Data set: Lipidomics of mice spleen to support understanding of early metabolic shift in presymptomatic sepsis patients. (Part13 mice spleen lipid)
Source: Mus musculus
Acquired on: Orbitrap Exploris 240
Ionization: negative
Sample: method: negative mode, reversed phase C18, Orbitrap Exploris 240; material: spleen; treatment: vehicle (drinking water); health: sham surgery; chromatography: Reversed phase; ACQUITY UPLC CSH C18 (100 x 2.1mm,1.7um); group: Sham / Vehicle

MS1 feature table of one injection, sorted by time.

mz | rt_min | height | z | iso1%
203.087 | 5.30 | 6.2e5 | - | -
833.034 | 5.30 | 4.6e5 | 1 | 76
894.082 | 5.30 | 3.3e5 | - | -
815.142 | 5.30 | 3.2e5 | 1 | 74
866.008 | 5.30 | 2.1e5 | - | -
653.089 | 5.30 | 2.0e5 | 1 | 56
867.008 | 5.30 | 2.0e5 | - | -
201.071 | 5.30 | 1.8e5 | - | -
917.024 | 5.30 | 1.7e5 | - | -
903.116 | 5.30 | 1.5e5 | 1 | 83
818.066 | 5.30 | 1.2e5 | 1 | 67
938.044 | 5.30 | 1.1e5 | 1 | 72
808.036 | 5.30 | 1.1e5 | - | -
802.121 | 5.31 | 5.2e5 | 1 | 64
930.014 | 5.31 | 2.6e5 | 1 | 58
907.536 | 5.31 | 1.4e5 | - | -
828.155 | 5.31 | 1.3e5 | - | -
321.904 | 5.31 | 1.2e5 | - | -
915.021 | 5.31 | 1.2e5 | 1 | 89
810.036 | 5.31 | 1.1e5 | - | -
365.884 | 5.31 | 1.1e5 | - | -
745.549 | 5.32 | 3.0e5 | 1 | 58
928.014 | 5.32 | 2.0e5 | 1 | 79
729.178 | 5.32 | 1.5e5 | - | -
901.476 | 5.33 | 1.1e5 | 1 | 61
839.505 | 5.34 | 1.8e5 | 1 | 52
207.976 | 5.35 | 1.2e5 | - | -
297.869 | 5.35 | 1.0e5 | - | -
806.497 | 5.36 | 7.5e5 | 1 | 51
257.819 | 5.36 | 2.3e5 | - | -
848.544 | 5.38 | 1.7e5 | 1 | 45
898.559 | 5.39 | 3.8e5 | 1 | 64
846.154 | 5.41 | 1.0e5 | 1 | 73
1007.148 | 5.42 | 4.6e5 | 1 | 78
1028.049 | 5.42 | 3.0e5 | 1 | 76
956.151 | 5.42 | 3.0e5 | 1 | 79
931.130 | 5.42 | 2.8e5 | 1 | 59
842.127 | 5.42 | 2.7e5 | 1 | 68
803.105 | 5.42 | 2.7e5 | 1 | 81
929.132 | 5.42 | 2.2e5 | 1 | 91
820.073 | 5.42 | 1.6e5 | 1 | 57
748.513 | 5.42 | 1.5e5 | 1 | 48
872.052 | 5.42 | 1.4e5 | 1 | 62
837.045 | 5.42 | 1.3e5 | 1 | 44
1038.077 | 5.42 | 1.0e5 | 1 | 78
812.042 | 5.43 | 7.2e5 | 1 | 61
1020.018 | 5.43 | 2.1e5 | 1 | 70
785.180 | 5.43 | 2.0e5 | 1 | 73
845.077 | 5.43 | 1.7e5 | 1 | 68
818.031 | 5.43 | 1.7e5 | 1 | 35
1018.020 | 5.43 | 1.6e5 | 1 | 83
881.162 | 5.43 | 1.0e5 | 1 | 51
884.051 | 5.47 | 1.1e5 | - | -
207.837 | 5.50 | 4.3e5 | - | -
225.897 | 5.50 | 1.5e5 | - | -
806.135 | 5.54 | 6.7e5 | 1 | 80
832.513 | 5.54 | 3.5e5 | 1 | 52
789.144 | 5.54 | 2.8e5 | 1 | 67
925.505 | 5.54 | 2.5e5 | 1 | 57
987.476 | 5.54 | 1.5e5 | 1 | 41
229.874 | 5.54 | 1.5e5 | - | -
930.013 | 5.54 | 1.3e5 | 1 | 70
1055.462 | 5.54 | 1.1e5 | 1 | 47
802.121 | 5.54 | 1.0e5 | - | -
779.115 | 5.55 | 7.3e5 | 1 | 65
798.529 | 5.55 | 3.3e5 | 1 | 48
833.035 | 5.55 | 1.5e5 | 1 | 67
815.138 | 5.55 | 1.3e5 | - | -
928.015 | 5.55 | 1.1e5 | 1 | 78
816.140 | 5.55 | 1.1e5 | - | -
817.139 | 5.55 | 1.1e5 | 1 | 34
902.113 | 5.55 | 1.0e5 | - | -
876.038 | 5.56 | 1.7e5 | 1 | 79
831.112 | 5.56 | 1.3e5 | 1 | 70
901.038 | 5.56 | 1.3e5 | 1 | 76
891.008 | 5.56 | 1.1e5 | 1 | 60
903.115 | 5.56 | 1.0e5 | 1 | 75
892.083 | 5.57 | 1.5e5 | 1 | 87
303.939 | 5.58 | 1.3e5 | - | -
1028.049 | 5.66 | 4.7e5 | 1 | 96
1018.020 | 5.66 | 1.8e5 | 1 | 80
1009.127 | 5.67 | 6.0e5 | 1 | 78
1020.018 | 5.67 | 2.5e5 | 1 | 64
255.822 | 5.67 | 2.0e5 | - | -
929.132 | 5.67 | 1.6e5 | - | -
1007.148 | 5.68 | 4.4e5 | 1 | 74
956.153 | 5.68 | 2.4e5 | 1 | 84
1038.078 | 5.68 | 2.1e5 | 1 | 98
931.131 | 5.68 | 1.8e5 | 1 | 58
930.133 | 5.68 | 1.6e5 | - | -
263.889 | 5.69 | 1.3e5 | - | -
874.560 | 5.70 | 7.0e5 | 1 | 55
299.002 | 5.70 | 2.4e5 | - | -
951.521 | 5.70 | 1.8e5 | 1 | 49
239.949 | 5.70 | 1.2e5 | - | -
261.892 | 5.72 | 2.0e5 | - | -
492.109 | 5.72 | 1.4e5 | - | -
504.135 | 5.72 | 1.1e5 | - | -
1013.491 | 5.72 | 1.1e5 | 1 | 55
252.997 | 5.72 | 1.1e5 | - | -
219.845 | 5.73 | 7.1e5 | - | -
833.518 | 5.73 | 2.8e5 | 1 | 40
760.491 | 5.73 | 2.1e5 | 1 | 55
229.921 | 5.73 | 1.6e5 | - | -
494.106 | 5.73 | 1.4e5 | - | -
210.950 | 5.74 | 5.6e5 | - | -
789.144 | 5.74 | 2.2e5 | 1 | 60
821.533 | 5.74 | 1.8e5 | 1 | 67
223.840 | 5.74 | 1.1e5 | - | -
829.115 | 5.75 | 6.2e5 | 1 | 64
743.139 | 5.75 | 5.1e5 | 1 | 75
221.842 | 5.75 | 4.7e5 | - | -
857.131 | 5.75 | 3.5e5 | 1 | 66
848.040 | 5.75 | 3.2e5 | 1 | 78
810.507 | 5.75 | 2.8e5 | 1 | 53
880.030 | 5.75 | 1.7e5 | - | -
861.105 | 5.75 | 1.3e5 | 1 | 62
870.001 | 5.75 | 1.3e5 | 1 | 67
779.115 | 5.75 | 1.3e5 | 1 | 71
919.074 | 5.75 | 1.1e5 | 1 | 88
824.544 | 5.76 | 8.1e5 | 1 | 53
840.008 | 5.76 | 4.1e5 | 1 | 52
838.011 | 5.76 | 3.6e5 | 1 | 66
863.162 | 5.76 | 3.0e5 | 1 | 76
215.868 | 5.76 | 2.8e5 | - | -
217.866 | 5.76 | 2.2e5 | - | -
817.158 | 5.76 | 1.9e5 | 1 | 76
797.533 | 5.76 | 1.6e5 | - | -
879.032 | 5.76 | 1.4e5 | - | -
231.918 | 5.76 | 1.2e5 | - | -
868.003 | 5.76 | 1.2e5 | - | -
346.018 | 5.76 | 1.1e5 | - | -
937.998 | 5.76 | 1.0e5 | 1 | 87
774.529 | 5.77 | 5.6e5 | 1 | 41
954.050 | 5.77 | 2.4e5 | 1 | 44
952.051 | 5.77 | 1.9e5 | 1 | 77
944.020 | 5.77 | 1.7e5 | 1 | 76
979.130 | 5.77 | 1.3e5 | 1 | 86
746.120 | 5.77 | 1.1e5 | - | -
829.980 | 5.77 | 9.9e4 | 1 | 54
209.834 | 5.78 | 1.4e5 | - | -
942.024 | 5.78 | 1.3e5 | 1 | 69
956.151 | 5.83 | 3.4e5 | 1 | 72
849.111 | 5.83 | 1.1e5 | 1 | 79
803.105 | 5.84 | 6.5e5 | 1 | 74
205.840 | 5.84 | 4.0e5 | - | -
1038.078 | 5.84 | 2.9e5 | 1 | 83
1007.148 | 5.85 | 5.6e5 | 1 | 88
1020.018 | 5.85 | 5.3e5 | 1 | 74
1018.020 | 5.85 | 3.9e5 | 1 | 86
929.132 | 5.85 | 3.3e5 | 1 | 78
768.016 | 5.87 | 2.1e5 | 1 | 69
733.550 | 5.87 | 2.1e5 | 1 | 45
778.044 | 5.88 | 8.0e5 | 1 | 60
782.040 | 5.88 | 3.6e5 | 1 | 46
770.013 | 5.88 | 3.0e5 | 1 | 54
788.073 | 5.89 | 4.9e5 | 1 | 55
859.534 | 5.90 | 3.5e5 | 1 | 48
808.513 | 5.92 | 3.6e5 | 1 | 52
909.549 | 5.94 | 2.5e5 | 1 | 47
939.161 | 5.94 | 1.6e5 | 1 | 82
769.502 | 5.95 | 1.1e5 | - | -
758.497 | 5.96 | 4.1e5 | 1 | 47
873.564 | 5.96 | 2.0e5 | - | -
891.009 | 5.96 | 1.8e5 | - | -
917.019 | 5.96 | 1.4e5 | - | -
903.115 | 5.96 | 1.0e5 | 1 | 78
903.980 | 5.96 | 1.0e5 | 1 | 65
831.113 | 5.97 | 2.5e5 | 1 | 70
866.008 | 5.97 | 1.5e5 | 1 | 72
905.112 | 5.97 | 1.4e5 | 1 | 68
815.140 | 5.97 | 1.2e5 | 1 | 82
888.061 | 5.98 | 5.5e5 | 1 | 63
893.008 | 5.98 | 2.1e5 | 1 | 52
905.978 | 5.98 | 2.0e5 | 1 | 54
876.039 | 5.98 | 1.5e5 | 1 | 69
868.532 | 5.98 | 1.4e5 | 1 | 49
914.011 | 5.98 | 1.4e5 | 1 | 82
928.014 | 5.98 | 1.4e5 | 1 | 81
874.160 | 5.98 | 1.3e5 | - | -
903.035 | 5.98 | 9.9e4 | - | -
802.122 | 5.99 | 2.1e5 | 1 | 75
892.087 | 5.99 | 1.4e5 | 1 | 73
305.936 | 6.00 | 1.2e5 | - | -
892.011 | 6.00 | 9.9e4 | - | -
220.814 | 6.03 | 1.0e5 | - | -
502.138 | 6.04 | 1.8e5 | - | -
954.124 | 6.04 | 1.3e5 | 1 | 86
341.049 | 6.06 | 2.8e5 | 1 | 18
493.242 | 6.06 | 2.8e5 | 1 | 32
204.974 | 6.06 | 1.3e5 | - | -
256.955 | 6.07 | 5.4e5 | - | -
221.025 | 6.07 | 3.3e5 | - | -
249.978 | 6.07 | 1.8e5 | - | -
864.071 | 6.08 | 7.8e5 | 1 | 73
846.011 | 6.08 | 2.3e5 | 1 | 58
874.099 | 6.08 | 2.1e5 | 1 | 59
844.013 | 6.08 | 1.6e5 | 1 | 85
879.123 | 6.08 | 1.0e5 | - | -
829.115 | 6.08 | 1.0e5 | - | -
828.562 | 6.09 | 3.7e5 | - | -
825.549 | 6.09 | 2.6e5 | - | -
817.151 | 6.09 | 2.6e5 | 1 | 62
1048.505 | 6.09 | 1.8e5 | - | -
981.520 | 6.09 | 1.2e5 | - | -
881.122 | 6.09 | 1.1e5 | - | -
722.147 | 6.10 | 4.3e5 | 1 | 42
918.547 | 6.10 | 4.1e5 | 1 | 53
683.172 | 6.10 | 2.3e5 | - | -
986.535 | 6.10 | 1.3e5 | - | -
955.078 | 6.11 | 2.4e5 | - | -
840.531 | 6.11 | 1.7e5 | - | -
685.171 | 6.11 | 1.6e5 | - | -
773.202 | 6.11 | 1.1e5 | - | -
972.098 | 6.12 | 3.7e5 | 1 | 82
989.208 | 6.12 | 3.2e5 | - | -
992.189 | 6.12 | 2.7e5 | 1 | 55
920.184 | 6.12 | 2.0e5 | - | -
829.565 | 6.12 | 2.0e5 | - | -
784.512 | 6.12 | 1.9e5 | - | -
965.109 | 6.12 | 1.8e5 | - | -
736.492 | 6.13 | 4.8e5 | 1 | 66
997.161 | 6.13 | 3.7e5 | - | -
921.106 | 6.13 | 3.3e5 | - | -
980.516 | 6.13 | 2.4e5 | - | -
1021.082 | 6.13 | 1.1e5 | - | -
1018.086 | 6.14 | 5.3e5 | 1 | 82
902.215 | 6.14 | 3.7e5 | - | -
922.106 | 6.14 | 3.5e5 | 1 | 85
1026.114 | 6.14 | 3.3e5 | 1 | 69
960.137 | 6.14 | 2.8e5 | 1 | 64
991.192 | 6.14 | 2.7e5 | - | -
913.191 | 6.14 | 2.5e5 | - | -
912.193 | 6.14 | 2.1e5 | - | -
991.102 | 6.14 | 2.0e5 | - | -
990.106 | 6.14 | 1.8e5 | - | -
820.511 | 6.14 | 1.3e5 | - | -
203.074 | 6.15 | 4.1e5 | - | -
931.133 | 6.15 | 4.0e5 | 1 | 55
201.071 | 6.15 | 2.4e5 | - | -
964.109 | 6.15 | 2.3e5 | - | -
1016.163 | 6.15 | 2.1e5 | - | -
876.575 | 6.15 | 1.4e5 | - | -
638.833 | 6.15 | 1.2e5 | - | -
946.204 | 6.16 | 6.3e5 | - | -
945.203 | 6.16 | 6.0e5 | - | -
982.078 | 6.16 | 2.8e5 | 1 | 97
911.195 | 6.16 | 2.2e5 | - | -
938.212 | 6.16 | 2.1e5 | - | -
297.153 | 6.16 | 1.6e5 | - | -
1034.089 | 6.16 | 1.5e5 | - | -
930.131 | 6.16 | 1.3e5 | - | -
461.115 | 6.16 | 1.1e5 | - | -
939.161 | 6.17 | 6.2e5 | 1 | 70
963.068 | 6.17 | 3.3e5 | - | -
980.079 | 6.17 | 3.1e5 | - | -
803.105 | 6.17 | 3.0e5 | 1 | 72
990.207 | 6.17 | 2.6e5 | - | -
963.192 | 6.17 | 1.7e5 | 1 | 94
1003.089 | 6.17 | 1.6e5 | 1 | 98
655.158 | 6.17 | 1.4e5 | - | -
859.534 | 6.17 | 1.4e5 | - | -
219.307 | 6.17 | 1.0e5 | - | -
1017.085 | 6.19 | 5.0e5 | - | -
996.045 | 6.19 | 4.6e5 | - | -
998.161 | 6.19 | 3.8e5 | 1 | 64
921.180 | 6.19 | 2.9e5 | 1 | 72
919.182 | 6.19 | 2.8e5 | - | -
1015.165 | 6.19 | 2.5e5 | - | -
1016.085 | 6.20 | 4.6e5 | - | -
953.121 | 6.20 | 1.5e5 | - | -
823.549 | 6.22 | 7.9e5 | 1 | 62
954.076 | 6.22 | 2.9e5 | - | -
989.107 | 6.22 | 1.7e5 | - | -
1035.090 | 6.22 | 1.1e5 | - | -
981.078 | 6.23 | 4.5e5 | - | -
979.077 | 6.23 | 3.7e5 | - | -
1002.086 | 6.23 | 1.6e5 | - | -
1001.086 | 6.23 | 1.0e5 | - | -
994.047 | 6.24 | 6.9e5 | 1 | 75
992.049 | 6.24 | 4.3e5 | 1 | 84
997.046 | 6.24 | 2.9e5 | 1 | 85
769.147 | 6.26 | 2.7e5 | 1 | 38
747.518 | 6.26 | 1.9e5 | - | -
780.041 | 6.26 | 1.6e5 | - | -
294.885 | 6.26 | 1.4e5 | - | -
788.074 | 6.26 | 1.0e5 | - | -
778.046 | 6.26 | 1.0e5 | - | -
321.904 | 6.27 | 1.2e5 | - | -
377.273 | 6.27 | 9.9e4 | - | -
742.154 | 6.28 | 2.8e5 | 1 | 76
832.119 | 6.28 | 1.6e5 | - | -
771.517 | 6.28 | 1.1e5 | - | -
639.128 | 6.29 | 1.9e5 | - | -
843.151 | 6.29 | 1.7e5 | - | -
846.011 | 6.29 | 1.6e5 | - | -
869.049 | 6.29 | 1.3e5 | - | -
848.010 | 6.29 | 1.1e5 | - | -
842.147 | 6.29 | 1.1e5 | - | -
611.132 | 6.31 | 7.9e5 | 1 | 59
771.147 | 6.31 | 4.7e5 | 1 | 66
816.070 | 6.31 | 3.3e5 | 1 | 61
831.044 | 6.31 | 3.3e5 | 1 | 67
773.068 | 6.31 | 2.4e5 | - | -
774.068 | 6.31 | 2.0e5 | - | -
1367.350 | 6.31 | 1.7e5 | 1 | 127
856.054 | 6.31 | 1.6e5 | - | -
855.055 | 6.31 | 1.3e5 | - | -
755.175 | 6.32 | 5.2e5 | 1 | 67
806.042 | 6.32 | 3.0e5 | 1 | 73
744.153 | 6.32 | 2.4e5 | - | -
768.188 | 6.32 | 2.1e5 | 1 | 78
870.046 | 6.32 | 1.9e5 | 1 | 78
833.118 | 6.32 | 1.7e5 | - | -
841.071 | 6.32 | 1.6e5 | 1 | 82
850.120 | 6.32 | 1.6e5 | - | -
326.188 | 6.32 | 1.4e5 | - | -
844.014 | 6.32 | 1.3e5 | - | -
823.062 | 6.33 | 5.5e5 | 1 | 59
871.533 | 6.33 | 3.0e5 | 1 | 42
853.133 | 6.33 | 2.2e5 | - | -
834.117 | 6.33 | 2.1e5 | - | -
813.192 | 6.33 | 2.1e5 | 1 | 49
775.066 | 6.33 | 2.0e5 | 1 | 76
857.057 | 6.33 | 2.0e5 | 1 | 76
640.129 | 6.33 | 1.4e5 | - | -
844.149 | 6.33 | 1.2e5 | 1 | 64
849.121 | 6.33 | 1.2e5 | - | -
754.178 | 6.33 | 1.1e5 | - | -
808.513 | 6.33 | 1.0e5 | - | -
894.547 | 6.34 | 3.4e5 | 1 | 52
855.132 | 6.34 | 2.7e5 | - | -
868.048 | 6.34 | 2.1e5 | - | -
854.053 | 6.34 | 1.7e5 | - | -
753.541 | 6.34 | 1.7e5 | - | -
878.077 | 6.34 | 1.3e5 | - | -
766.095 | 6.34 | 1.2e5 | - | -
944.021 | 6.35 | 3.6e5 | 1 | 65
942.023 | 6.35 | 2.9e5 | 1 | 75
1024.504 | 6.35 | 1.3e5 | - | -
952.051 | 6.36 | 6.6e5 | 1 | 72
933.125 | 6.36 | 6.2e5 | 1 | 74
727.108 | 6.36 | 5.9e5 | 1 | 71
893.155 | 6.36 | 4.5e5 | 1 | 83
880.154 | 6.36 | 2.0e5 | - | -
964.074 | 6.36 | 1.9e5 | 1 | 78
881.154 | 6.36 | 1.8e5 | 1 | 81
956.518 | 6.36 | 1.8e5 | - | -
854.135 | 6.36 | 1.7e5 | - | -
1028.049 | 6.36 | 1.6e5 | 1 | 81
843.542 | 6.36 | 1.4e5 | - | -
346.018 | 6.36 | 1.3e5 | - | -
1019.021 | 6.36 | 1.3e5 | - | -
932.149 | 6.36 | 1.2e5 | - | -
812.544 | 6.37 | 2.4e5 | 1 | 43
1009.128 | 6.37 | 2.0e5 | 1 | 62
784.513 | 6.37 | 1.6e5 | - | -
1012.123 | 6.37 | 1.0e5 | - | -
493.242 | 6.38 | 2.4e5 | - | -
1007.149 | 6.38 | 1.3e5 | 1 | 99
219.845 | 6.39 | 6.4e5 | - | -
299.002 | 6.39 | 2.2e5 | - | -
502.138 | 6.39 | 1.4e5 | - | -
215.868 | 6.40 | 2.4e5 | - | -
221.025 | 6.41 | 2.6e5 | - | -
712.492 | 6.41 | 1.5e5 | 1 | 46
229.874 | 6.41 | 1.3e5 | - | -
257.819 | 6.43 | 1.9e5 | - | -
261.892 | 6.43 | 1.6e5 | - | -
225.897 | 6.43 | 1.1e5 | - | -
204.974 | 6.43 | 1.1e5 | - | -
221.842 | 6.44 | 4.3e5 | - | -
207.837 | 6.44 | 3.8e5 | - | -
205.840 | 6.44 | 3.5e5 | - | -
229.920 | 6.44 | 1.5e5 | - | -
494.106 | 6.44 | 1.0e5 | - | -
303.939 | 6.45 | 1.1e5 | - | -
263.889 | 6.45 | 1.1e5 | - | -
492.109 | 6.45 | 1.0e5 | - | -
231.917 | 6.45 | 1.0e5 | - | -
769.148 | 6.45 | 1.0e5 | - | -
219.892 | 6.45 | 9.9e4 | - | -
255.822 | 6.46 | 2.1e5 | - | -
209.834 | 6.46 | 1.3e5 | - | -
341.049 | 6.47 | 2.8e5 | - | -
217.865 | 6.47 | 1.7e5 | - | -
343.995 | 6.49 | 1.2e5 | - | -
753.507 | 6.50 | 2.8e5 | - | -
863.163 | 6.50 | 2.6e5 | - | -
508.876 | 6.50 | 2.5e5 | - | -
864.163 | 6.50 | 2.3e5 | - | -
841.070 | 6.51 | 7.5e5 | - | -
831.043 | 6.51 | 6.0e5 | 1 | 75
773.143 | 6.51 | 5.2e5 | - | -
826.099 | 6.51 | 3.7e5 | - | -
816.070 | 6.52 | 7.2e5 | 1 | 78
868.048 | 6.52 | 6.4e5 | 1 | 88
869.554 | 6.52 | 6.4e5 | 2 | 99
771.145 | 6.52 | 5.2e5 | - | -
772.146 | 6.52 | 4.6e5 | - | -
